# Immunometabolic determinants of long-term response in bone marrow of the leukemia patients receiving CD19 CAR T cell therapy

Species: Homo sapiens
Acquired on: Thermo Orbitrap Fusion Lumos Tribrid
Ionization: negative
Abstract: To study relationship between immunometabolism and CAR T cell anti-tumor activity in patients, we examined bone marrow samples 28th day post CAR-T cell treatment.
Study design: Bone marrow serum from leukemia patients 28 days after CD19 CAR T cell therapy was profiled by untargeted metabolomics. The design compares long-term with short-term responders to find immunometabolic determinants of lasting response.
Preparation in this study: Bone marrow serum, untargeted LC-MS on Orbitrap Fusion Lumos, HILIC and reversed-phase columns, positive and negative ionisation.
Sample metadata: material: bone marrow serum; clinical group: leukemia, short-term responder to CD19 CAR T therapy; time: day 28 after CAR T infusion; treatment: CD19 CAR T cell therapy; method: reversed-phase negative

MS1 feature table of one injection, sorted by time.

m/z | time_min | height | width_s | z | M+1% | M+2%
343.0196 | 8.59 | 6.4e5 | 66 | - | - | -
608.3188 | 8.59 | 3.7e5 | 43 | - | - | -
249.0157 | 8.59 | 3.7e5 | 53 | - | - | -
595.2895 | 8.59 | 3.5e5 | 20 | - | - | -
530.3021 | 8.59 | 3.3e5 | 41 | - | - | -
227.1290 | 8.59 | 3.0e5 | 4 | - | - | -
237.0157 | 8.59 | 2.6e5 | 48 | - | - | -
495.2967 | 8.60 | 7.3e5 | 3 | - | - | -
361.1504 | 8.60 | 3.4e5 | 15 | - | - | -
528.2638 | 8.61 | 1.0e6 | 6 | 1 | 32 | -
214.9937 | 8.61 | 9.9e5 | 36 | - | - | -
269.0218 | 8.61 | 4.5e5 | 39 | - | - | -
315.1815 | 8.61 | 2.7e5 | 2 | - | - | -
183.1390 | 8.62 | 7.3e5 | 2 | - | - | -
319.0388 | 8.62 | 5.6e5 | 33 | - | - | -
162.9988 | 8.62 | 2.9e5 | 4 | - | - | -
129.9363 | 8.62 | 2.2e5 | 42 | - | - | -
178.2948 | 8.62 | 2.0e5 | 5 | - | - | -
353.0338 | 8.64 | 1.0e6 | 5 | - | - | -
649.3962 | 8.64 | 8.6e5 | 3 | - | - | -
337.1422 | 8.65 | 1.0e6 | 6 | 1 | 17 | -
496.3043 | 8.65 | 9.0e5 | 4 | 1 | 26 | -
272.9969 | 8.65 | 8.3e5 | 46 | - | - | -
608.3451 | 8.65 | 5.0e5 | 2 | - | - | -
275.0129 | 8.65 | 3.3e5 | 52 | - | - | -
289.0283 | 8.65 | 2.7e5 | 28 | - | - | -
239.0129 | 8.65 | 2.3e5 | 37 | - | - | -
259.0193 | 8.65 | 2.0e5 | 36 | - | - | -
283.0009 | 8.66 | 1.3e6 | 46 | - | - | -
635.0362 | 8.66 | 2.0e5 | 10 | - | - | -
571.0231 | 8.66 | 1.9e5 | 27 | - | - | -
415.0410 | 8.66 | 1.9e5 | 7 | - | - | -
140.9959 | 8.66 | 1.8e5 | 24 | - | - | -
319.0020 | 8.67 | 1.0e6 | 63 | - | - | -
285.2070 | 8.67 | 8.5e5 | 5 | - | - | -
187.1340 | 8.67 | 6.0e5 | 2 | - | - | -
257.0039 | 8.67 | 4.5e5 | 90 | - | - | -
277.0099 | 8.67 | 4.5e5 | 55 | - | - | -
313.1195 | 8.68 | 1.1e6 | 2 | - | - | -
567.3176 | 8.68 | 1.0e6 | 4 | 1 | 40 | -
185.1183 | 8.69 | 4.8e5 | 8 | - | - | -
265.1435 | 8.69 | 4.5e5 | 2 | - | - | -
287.0125 | 8.70 | 8.6e5 | 42 | - | - | -
329.0044 | 8.71 | 1.1e6 | 20 | - | - | -
236.9793 | 8.71 | 9.9e5 | 3 | - | - | -
233.0208 | 8.71 | 2.5e5 | 5 | - | - | -
252.9742 | 8.71 | 2.2e5 | 4 | - | - | -
361.0103 | 8.72 | 1.1e6 | 57 | - | - | -
281.0219 | 8.72 | 2.7e5 | 42 | - | - | -
295.1317 | 8.72 | 2.2e5 | 3 | - | - | -
317.0231 | 8.73 | 4.9e5 | 52 | - | - | -
271.1913 | 8.73 | 1.9e5 | 4 | - | - | -
288.9915 | 8.74 | 5.7e5 | 57 | - | - | -
297.0168 | 8.74 | 4.1e5 | 57 | - | - | -
500.1356 | 8.74 | 3.3e5 | 7 | - | - | -
265.1081 | 8.74 | 2.6e5 | 7 | - | - | -
301.2021 | 8.74 | 2.5e5 | 3 | - | - | -
299.1865 | 8.74 | 2.0e5 | 8 | - | - | -
255.1602 | 8.75 | 9.7e5 | 3 | - | - | -
294.9824 | 8.75 | 5.2e5 | 5 | - | - | -
269.1757 | 8.75 | 4.4e5 | 3 | - | - | -
227.0123 | 8.75 | 2.6e5 | 42 | - | - | -
333.0545 | 8.75 | 2.0e5 | 17 | - | - | -
213.0227 | 8.75 | 2.0e5 | 3 | - | - | -
230.9882 | 8.76 | 6.9e5 | 51 | - | - | -
219.0051 | 8.76 | 4.5e5 | 34 | - | - | -
331.0390 | 8.76 | 2.2e5 | 26 | - | - | -
564.3306 | 8.76 | 2.2e5 | 34 | - | - | -
236.0962 | 8.76 | 1.9e5 | 4 | - | - | -
224.9960 | 8.77 | 7.6e5 | 39 | - | - | -
318.9825 | 8.78 | 8.7e5 | 30 | - | - | -
316.9866 | 8.78 | 7.0e5 | 17 | - | - | -
238.0775 | 8.78 | 2.6e5 | 47 | - | - | -
213.0145 | 8.78 | 2.4e5 | 28 | - | - | -
447.1347 | 8.79 | 8.2e5 | 8 | - | - | -
280.9851 | 8.79 | 8.0e5 | 42 | - | - | -
296.9793 | 8.79 | 6.6e5 | 7 | - | - | -
375.0262 | 8.79 | 4.7e5 | 70 | - | - | -
309.0169 | 8.79 | 3.6e5 | 57 | - | - | -
198.9989 | 8.79 | 3.2e5 | 32 | - | - | -
301.0285 | 8.79 | 2.7e5 | 23 | - | - | -
286.9761 | 8.79 | 2.6e5 | 8 | - | - | -
521.0068 | 8.79 | 2.4e5 | 8 | - | - | -
827.5641 | 8.79 | 1.9e5 | 7 | - | - | -
321.1474 | 8.80 | 8.8e5 | 4 | - | - | -
295.0011 | 8.80 | 7.3e5 | 45 | - | - | -
315.0076 | 8.82 | 8.1e5 | 60 | - | - | -
333.0177 | 8.82 | 8.0e5 | 70 | - | - | -
525.0391 | 8.82 | 2.5e5 | 26 | - | - | -
413.2007 | 8.83 | 9.5e5 | 5 | - | - | -
335.0137 | 8.83 | 8.9e5 | 53 | - | - | -
347.0333 | 8.83 | 3.7e5 | 57 | - | - | -
565.0323 | 8.83 | 3.0e5 | 14 | - | - | -
487.0420 | 8.83 | 2.4e5 | 42 | - | - | -
310.9773 | 8.83 | 2.3e5 | 2 | - | - | -
173.0029 | 8.83 | 2.1e5 | 48 | - | - | -
457.2367 | 8.83 | 2.0e5 | 10 | - | - | -
471.0475 | 8.83 | 1.8e5 | 8 | - | - | -
262.9946 | 8.84 | 7.6e5 | 62 | - | - | -
342.9832 | 8.84 | 7.1e5 | 4 | - | - | -
478.1983 | 8.85 | 1.0e6 | 2 | - | - | -
319.0192 | 8.85 | 6.0e5 | 34 | - | - | -
352.0860 | 8.85 | 3.0e5 | 4 | - | - | -
140.9959 | 8.85 | 1.9e5 | 8 | - | - | -
337.0293 | 8.86 | 1.2e6 | 44 | - | - | -
227.1289 | 8.86 | 9.9e5 | 2 | - | - | -
307.0191 | 8.86 | 6.8e5 | 29 | - | - | -
210.9993 | 8.86 | 4.4e5 | 73 | - | - | -
341.0231 | 8.86 | 4.1e5 | 47 | - | - | -
251.0116 | 8.86 | 3.7e5 | 45 | - | - | -
359.0329 | 8.86 | 3.2e5 | 54 | - | - | -
549.0199 | 8.86 | 2.9e5 | 25 | - | - | -
271.0195 | 8.86 | 2.8e5 | 65 | - | - | -
193.0086 | 8.86 | 2.0e5 | 5 | - | - | -
374.9893 | 8.87 | 1.1e6 | 27 | - | - | -
389.0432 | 8.87 | 2.1e5 | 34 | - | - | -
245.0030 | 8.89 | 6.3e5 | 59 | - | - | -
367.0395 | 8.89 | 3.3e5 | 52 | - | - | -
539.0356 | 8.89 | 2.1e5 | 6 | - | - | -
415.0401 | 8.89 | 2.0e5 | 8 | - | - | -
350.2102 | 8.90 | 9.1e5 | 3 | - | - | -
357.0363 | 8.90 | 2.3e5 | 28 | - | - | -
365.0236 | 8.91 | 7.2e5 | 75 | - | - | -
553.0326 | 8.91 | 3.0e5 | 13 | - | - | -
332.9982 | 8.92 | 1.0e6 | 57 | - | - | -
346.9949 | 8.92 | 9.7e5 | 19 | - | - | -
284.9969 | 8.92 | 9.3e5 | 58 | - | - | -
353.0238 | 8.92 | 7.0e5 | 61 | - | - | -
417.0367 | 8.92 | 4.7e5 | 75 | - | - | -
339.0256 | 8.92 | 4.5e5 | 47 | - | - | -
331.0212 | 8.92 | 4.2e5 | 130 | - | - | -
351.0449 | 8.92 | 4.1e5 | 38 | - | - | -
329.0231 | 8.92 | 3.7e5 | 53 | - | - | -
498.2896 | 8.93 | 1.1e6 | 4 | 1 | 38 | -
299.0129 | 8.93 | 6.9e5 | 45 | - | - | -
231.0052 | 8.93 | 5.9e5 | 44 | - | - | -
306.9824 | 8.93 | 5.1e5 | 12 | - | - | -
328.9859 | 8.93 | 4.6e5 | 26 | - | - | -
381.0353 | 8.93 | 4.4e5 | 48 | - | - | -
178.2957 | 8.93 | 3.7e5 | 20 | - | - | -
245.0209 | 8.93 | 2.2e5 | 19 | - | - | -
490.9966 | 8.93 | 2.2e5 | 10 | - | - | -
525.0003 | 8.93 | 2.1e5 | 4 | - | - | -
390.9839 | 8.93 | 2.0e5 | 5 | - | - | -
345.0359 | 8.93 | 2.0e5 | 16 | - | - | -
531.0476 | 8.93 | 1.9e5 | 4 | - | - | -
338.9885 | 8.94 | 1.2e6 | 18 | - | - | -
369.0353 | 8.94 | 8.3e5 | 45 | - | - | -
267.0062 | 8.94 | 7.5e5 | 64 | - | - | -
261.0156 | 8.94 | 5.2e5 | 36 | - | - | -
383.0510 | 8.94 | 3.3e5 | 30 | - | - | -
295.0199 | 8.94 | 2.8e5 | 65 | - | - | -
569.3643 | 8.94 | 2.3e5 | 29 | - | - | -
241.1445 | 8.94 | 2.2e5 | 4 | - | - | -
492.9939 | 8.94 | 2.0e5 | 9 | - | - | -
221.1547 | 8.95 | 1.2e6 | 2 | - | - | -
347.0137 | 8.95 | 6.9e5 | 60 | - | - | -
349.0292 | 8.95 | 4.6e5 | 53 | - | - | -
407.0331 | 8.95 | 4.4e5 | 60 | - | - | -
379.0395 | 8.95 | 3.4e5 | 44 | - | - | -
369.1739 | 8.95 | 2.8e5 | 4 | - | - | -
491.0538 | 8.95 | 2.6e5 | 33 | - | - | -
399.0461 | 8.95 | 2.4e5 | 23 | - | - | -
503.0354 | 8.95 | 2.3e5 | 24 | - | - | -
582.2720 | 8.96 | 3.6e5 | 3 | - | - | -
298.9762 | 8.97 | 4.8e5 | 7 | - | - | -
239.0020 | 8.97 | 4.0e5 | 5 | - | - | -
158.0374 | 8.97 | 2.6e5 | 4 | - | - | -
325.0098 | 8.98 | 1.1e6 | 24 | - | - | -
394.0143 | 8.99 | 5.1e5 | 6 | - | - | -
327.0258 | 8.99 | 3.9e5 | 46 | - | - | -
583.0230 | 8.99 | 2.4e5 | 11 | - | - | -
405.0365 | 8.99 | 2.3e5 | 2 | - | - | -
363.0450 | 8.99 | 2.2e5 | 20 | - | - | -
357.0161 | 9.00 | 9.3e5 | 29 | - | - | -
425.0241 | 9.00 | 7.1e5 | 61 | - | - | -
312.9919 | 9.00 | 7.0e5 | 46 | - | - | -
359.0807 | 9.00 | 2.6e5 | 4 | - | - | -
236.9958 | 9.01 | 7.3e5 | 67 | - | - | -
553.0323 | 9.01 | 2.9e5 | 4 | - | - | -
446.9906 | 9.01 | 2.5e5 | 20 | - | - | -
335.1113 | 9.02 | 1.2e6 | 2 | - | - | -
337.0099 | 9.02 | 1.1e6 | 32 | - | - | -
298.9945 | 9.02 | 8.9e5 | 12 | - | - | -
327.0075 | 9.02 | 6.5e5 | 54 | - | - | -
321.1475 | 9.03 | 1.0e6 | 5 | - | - | -
187.1340 | 9.03 | 5.2e5 | 9 | - | - | -
334.9772 | 9.03 | 4.6e5 | 17 | - | - | -
524.3360 | 9.04 | 9.8e5 | 20 | 1 | 31 | -
309.1709 | 9.04 | 9.5e5 | 4 | - | - | -
268.9853 | 9.04 | 7.3e5 | 49 | - | - | -
178.2953 | 9.04 | 4.8e5 | 7 | - | - | -
426.0693 | 9.04 | 4.8e5 | 4 | - | - | -
508.3406 | 9.04 | 1.9e5 | 9 | - | - | -
204.9893 | 9.05 | 9.4e5 | 41 | - | - | -
232.9844 | 9.05 | 7.6e5 | 11 | - | - | -
373.0296 | 9.05 | 3.2e5 | 42 | - | - | -
585.0198 | 9.05 | 1.9e5 | 5 | - | - | -
457.0304 | 9.06 | 6.5e5 | 56 | - | - | -
270.9814 | 9.06 | 3.9e5 | 26 | - | - | -
351.0259 | 9.06 | 3.5e5 | 46 | - | - | -
411.0463 | 9.06 | 3.5e5 | 45 | - | - | -
243.0061 | 9.06 | 3.4e5 | 80 | - | - | -
564.3308 | 9.06 | 2.8e5 | 18 | - | - | -
397.2261 | 9.06 | 2.7e5 | 20 | - | - | -
571.0226 | 9.06 | 2.3e5 | 16 | - | - | -
370.9947 | 9.07 | 8.9e5 | 48 | - | - | -
395.2441 | 9.07 | 6.5e5 | 2 | - | - | -
216.9894 | 9.07 | 4.7e5 | 64 | - | - | -
353.0041 | 9.08 | 1.1e6 | 64 | - | - | -
350.9888 | 9.08 | 9.5e5 | 34 | - | - | -
317.0039 | 9.08 | 9.4e5 | 48 | - | - | -
361.0294 | 9.08 | 3.6e5 | 54 | - | - | -
366.9832 | 9.08 | 3.2e5 | 41 | - | - | -
465.0555 | 9.08 | 2.2e5 | 7 | - | - | -
359.0138 | 9.09 | 6.9e5 | 45 | - | - | -
380.9751 | 9.09 | 6.3e5 | 6 | - | - | -
263.0117 | 9.09 | 4.8e5 | 69 | - | - | -
439.0397 | 9.09 | 4.2e5 | 55 | - | - | -
134.8946 | 9.09 | 3.5e5 | 56 | - | - | -
344.9792 | 9.09 | 3.3e5 | 5 | - | - | -
573.0198 | 9.09 | 2.5e5 | 6 | - | - | -
575.0355 | 9.09 | 2.3e5 | 9 | - | - | -
369.0164 | 9.10 | 6.0e5 | 52 | - | - | -
431.0525 | 9.10 | 2.9e5 | 24 | - | - | -
322.9943 | 9.11 | 1.2e6 | 35 | - | - | -
331.0014 | 9.11 | 9.5e5 | 50 | - | - | -
367.0197 | 9.11 | 6.9e5 | 64 | - | - | -
464.3149 | 9.11 | 4.5e5 | 22 | - | - | -
330.9825 | 9.11 | 3.6e5 | 39 | - | - | -
248.0800 | 9.11 | 3.1e5 | 46 | - | - | -
569.3654 | 9.11 | 2.2e5 | 10 | - | - | -
427.0405 | 9.12 | 3.5e5 | 83 | - | - | -
593.3662 | 9.12 | 2.2e5 | 5 | - | - | -
392.9800 | 9.13 | 3.9e5 | 28 | - | - | -
195.1390 | 9.14 | 7.7e5 | 3 | - | - | -
377.0231 | 9.14 | 6.0e5 | 63 | - | - | -
415.2166 | 9.14 | 2.5e5 | 5 | - | - | -
152.1168 | 9.14 | 2.1e5 | 5 | - | - | -
343.0005 | 9.15 | 1.1e6 | 27 | - | - | -
401.0419 | 9.15 | 6.2e5 | 50 | - | - | -
325.0290 | 9.15 | 3.1e5 | 49 | - | - | -
592.3627 | 9.16 | 5.6e5 | 17 | - | - | -
541.0508 | 9.16 | 3.2e5 | 39 | - | - | -
320.9790 | 9.16 | 2.5e5 | 7 | - | - | -
129.9363 | 9.16 | 2.3e5 | 8 | - | - | -
399.0456 | 9.17 | 2.6e5 | 12 | - | - | -
336.9731 | 9.17 | 2.4e5 | 5 | - | - | -
375.0070 | 9.18 | 1.0e6 | 36 | - | - | -
397.0108 | 9.18 | 1.0e6 | 51 | - | - | -
399.0262 | 9.18 | 7.7e5 | 55 | - | - | -
433.2365 | 9.18 | 5.3e5 | 51 | - | - | -
364.9854 | 9.18 | 4.2e5 | 58 | - | - | -
371.0322 | 9.18 | 3.1e5 | 29 | - | - | -
205.0091 | 9.18 | 2.6e5 | 4 | - | - | -
321.1475 | 9.19 | 8.1e5 | 6 | - | - | -
389.0228 | 9.20 | 5.4e5 | 44 | - | - | -
413.0422 | 9.20 | 4.1e5 | 39 | - | - | -
584.3573 | 9.21 | 9.6e5 | 3 | - | - | -
323.1631 | 9.21 | 7.6e5 | 4 | - | - | -
401.0228 | 9.21 | 7.1e5 | 43 | - | - | -
341.2334 | 9.21 | 4.8e5 | 7 | - | - | -
377.0044 | 9.23 | 9.1e5 | 45 | - | - | -
388.9857 | 9.23 | 5.9e5 | 34 | - | - | -
294.9822 | 9.23 | 5.2e5 | 22 | - | - | -
393.0357 | 9.23 | 3.2e5 | 32 | - | - | -
378.9832 | 9.23 | 3.2e5 | 30 | - | - | -
313.2387 | 9.24 | 1.2e6 | 4 | 1 | 19 | -
409.0301 | 9.24 | 5.2e5 | 61 | - | - | -
383.0316 | 9.24 | 3.9e5 | 42 | - | - | -
208.9843 | 9.24 | 2.4e5 | 9 | - | - | -
593.0448 | 9.24 | 2.1e5 | 5 | - | - | -
271.1914 | 9.25 | 8.3e5 | 3 | - | - | -
415.0389 | 9.25 | 3.2e5 | 33 | - | - | -
285.2070 | 9.26 | 9.4e5 | 4 | - | - | -
283.1913 | 9.26 | 5.9e5 | 7 | - | - | -
471.0463 | 9.26 | 3.3e5 | 51 | - | - | -
405.0362 | 9.26 | 3.2e5 | 14 | - | - | -
425.0425 | 9.26 | 2.7e5 | 3 | - | - | -
457.0493 | 9.26 | 2.3e5 | 5 | - | - | -
431.0329 | 9.27 | 6.1e5 | 53 | - | - | -
421.0297 | 9.27 | 5.6e5 | 37 | - | - | -
400.9864 | 9.27 | 5.3e5 | 45 | - | - | -
390.9836 | 9.27 | 2.6e5 | 18 | - | - | -
402.9838 | 9.27 | 2.4e5 | 12 | - | - | -
503.0530 | 9.28 | 2.8e5 | 25 | - | - | -
482.9897 | 9.28 | 2.7e5 | 5 | - | - | -
627.0295 | 9.28 | 2.2e5 | 7 | - | - | -
248.9960 | 9.29 | 6.0e5 | 96 | - | - | -
477.0551 | 9.29 | 2.6e5 | 10 | - | - | -
575.0352 | 9.29 | 2.3e5 | 4 | - | - | -
387.0075 | 9.30 | 7.7e5 | 46 | - | - | -
420.9926 | 9.30 | 6.2e5 | 41 | - | - | -
448.9866 | 9.30 | 4.7e5 | 35 | - | - | -
415.0577 | 9.30 | 3.0e5 | 31 | - | - | -
297.0166 | 9.30 | 2.8e5 | 4 | - | - | -
535.0411 | 9.30 | 2.6e5 | 4 | - | - | -
392.9981 | 9.31 | 9.2e5 | 33 | - | - | -
441.0181 | 9.31 | 6.5e5 | 52 | - | - | -
391.0203 | 9.31 | 5.5e5 | 36 | - | - | -
473.0432 | 9.31 | 3.6e5 | 51 | - | - | -
445.0489 | 9.31 | 3.1e5 | 35 | - | - | -
443.0526 | 9.31 | 2.5e5 | 26 | - | - | -
178.2980 | 9.32 | 6.1e5 | 4 | - | - | -
449.0433 | 9.32 | 4.9e5 | 57 | - | - | -
525.0559 | 9.32 | 3.7e5 | 47 | - | - | -
485.0430 | 9.32 | 3.7e5 | 25 | - | - | -
459.0470 | 9.32 | 3.6e5 | 68 | - | - | -
609.0387 | 9.32 | 3.3e5 | 17 | - | - | -
516.9933 | 9.32 | 2.9e5 | 8 | - | - | -
391.0393 | 9.32 | 2.9e5 | 39 | - | - | -
154.9926 | 9.32 | 2.8e5 | 4 | - | - | -
246.9815 | 9.32 | 2.7e5 | 7 | - | - | -
433.0298 | 9.33 | 5.2e5 | 44 | - | - | -
437.0426 | 9.33 | 2.6e5 | 8 | - | - | -
451.0207 | 9.34 | 7.5e5 | 48 | - | - | -
407.0142 | 9.34 | 6.8e5 | 49 | - | - | -
360.9919 | 9.34 | 6.4e5 | 43 | - | - | -
356.9791 | 9.34 | 4.9e5 | 21 | - | - | -
423.0273 | 9.34 | 4.7e5 | 51 | - | - | -
453.0364 | 9.34 | 4.4e5 | 44 | - | - | -
465.0366 | 9.34 | 4.2e5 | 62 | - | - | -
553.0501 | 9.34 | 3.7e5 | 19 | - | - | -
415.0020 | 9.35 | 1.1e6 | 39 | - | - | -
447.0084 | 9.35 | 1.1e6 | 43 | - | - | -
419.0142 | 9.35 | 8.6e5 | 46 | - | - | -
340.9850 | 9.35 | 7.2e5 | 20 | - | - | -
439.0205 | 9.35 | 7.0e5 | 44 | - | - | -
495.0458 | 9.35 | 4.5e5 | 48 | - | - | -
521.0434 | 9.35 | 4.4e5 | 59 | - | - | -
465.0550 | 9.35 | 4.4e5 | 44 | - | - | -
564.3308 | 9.35 | 3.8e5 | 34 | - | - | -
497.0611 | 9.35 | 3.8e5 | 31 | - | - | -
537.0380 | 9.35 | 3.7e5 | 81 | - | - | -
547.0411 | 9.35 | 3.5e5 | 51 | - | - | -
447.0457 | 9.35 | 2.7e5 | 10 | - | - | -
475.0397 | 9.36 | 4.7e5 | 48 | - | - | -
443.0335 | 9.36 | 4.3e5 | 57 | - | - | -
403.0386 | 9.36 | 3.1e5 | 24 | - | - | -
372.9912 | 9.37 | 9.5e5 | 26 | - | - | -
432.9926 | 9.37 | 7.4e5 | 42 | - | - | -
368.9793 | 9.37 | 3.8e5 | 31 | - | - | -
320.9789 | 9.37 | 3.5e5 | 7 | - | - | -
129.9363 | 9.37 | 2.9e5 | 7 | - | - | -
493.0304 | 9.38 | 6.6e5 | 44 | - | - | -
494.3256 | 9.38 | 5.8e5 | 14 | - | - | -
218.9883 | 9.38 | 2.5e5 | 6 | - | - | -
452.9986 | 9.39 | 8.4e5 | 42 | - | - | -
436.9865 | 9.39 | 3.8e5 | 54 | - | - | -
571.0218 | 9.39 | 3.0e5 | 6 | - | - | -
205.0091 | 9.39 | 2.4e5 | 4 | - | - | -
447.0643 | 9.39 | 2.2e5 | 4 | - | - | -
505.0496 | 9.40 | 3.1e5 | 24 | - | - | -
548.9994 | 9.40 | 2.5e5 | 5 | - | - | -
583.0222 | 9.40 | 2.3e5 | 5 | - | - | -
282.9810 | 9.41 | 5.9e5 | 5 | - | - | -
312.1722 | 9.41 | 5.7e5 | 31 | - | - | -
503.0336 | 9.41 | 4.9e5 | 41 | - | - | -
455.0338 | 9.41 | 4.4e5 | 51 | - | - | -
484.9867 | 9.43 | 3.2e5 | 7 | - | - | -
498.9306 | 9.43 | 2.5e5 | 6 | - | - | -
469.0113 | 9.44 | 7.9e5 | 45 | - | - | -
571.0408 | 9.44 | 4.3e5 | 67 | - | - | -
481.0496 | 9.44 | 3.5e5 | 39 | - | - | -
565.0318 | 9.44 | 3.2e5 | 22 | - | - | -
409.0097 | 9.45 | 1.2e6 | 22 | - | - | -
473.0244 | 9.45 | 6.9e5 | 54 | - | - | -
412.9863 | 9.45 | 4.8e5 | 40 | - | - | -
414.9832 | 9.45 | 2.5e5 | 7 | - | - | -
531.0270 | 9.46 | 7.4e5 | 43 | - | - | -
483.0274 | 9.46 | 5.6e5 | 61 | - | - | -
299.2230 | 9.46 | 5.5e5 | 3 | - | - | -
116.9957 | 9.46 | 2.8e5 | 7 | - | - | -
589.0315 | 9.47 | 3.6e5 | 36 | - | - | -
460.9866 | 9.47 | 3.1e5 | 27 | - | - | -
550.9959 | 9.47 | 2.3e5 | 6 | - | - | -
511.0207 | 9.48 | 9.2e5 | 42 | - | - | -
524.9989 | 9.48 | 4.8e5 | 48 | - | - | -
509.0436 | 9.48 | 4.1e5 | 89 | - | - | -
438.9831 | 9.48 | 3.0e5 | 16 | - | - | -
236.9793 | 9.48 | 2.9e5 | 23 | - | - | -
516.9930 | 9.48 | 2.8e5 | 5 | - | - | -
518.9895 | 9.48 | 2.6e5 | 7 | - | - | -
569.3658 | 9.48 | 2.4e5 | 5 | - | - | -
489.0177 | 9.49 | 7.8e5 | 40 | - | - | -
447.2758 | 9.50 | 1.1e6 | 2 | - | - | -
506.9893 | 9.50 | 3.8e5 | 33 | - | - | -
551.0152 | 9.50 | 3.4e5 | 91 | - | - | -
309.2074 | 9.51 | 8.8e5 | 3 | - | - | -
315.2542 | 9.51 | 8.7e5 | 2 | - | - | -
471.0270 | 9.51 | 6.3e5 | 41 | - | - | -
470.9891 | 9.51 | 5.8e5 | 33 | - | - | -
306.9822 | 9.51 | 3.1e5 | 10 | - | - | -
246.9816 | 9.51 | 2.2e5 | 6 | - | - | -
464.9988 | 9.52 | 8.3e5 | 41 | - | - | -
513.0362 | 9.52 | 6.5e5 | 35 | - | - | -
441.0367 | 9.52 | 4.3e5 | 64 | - | - | -
497.0430 | 9.52 | 3.6e5 | 54 | - | - | -
593.0248 | 9.52 | 3.3e5 | 17 | - | - | -
206.9882 | 9.52 | 2.7e5 | 9 | - | - | -
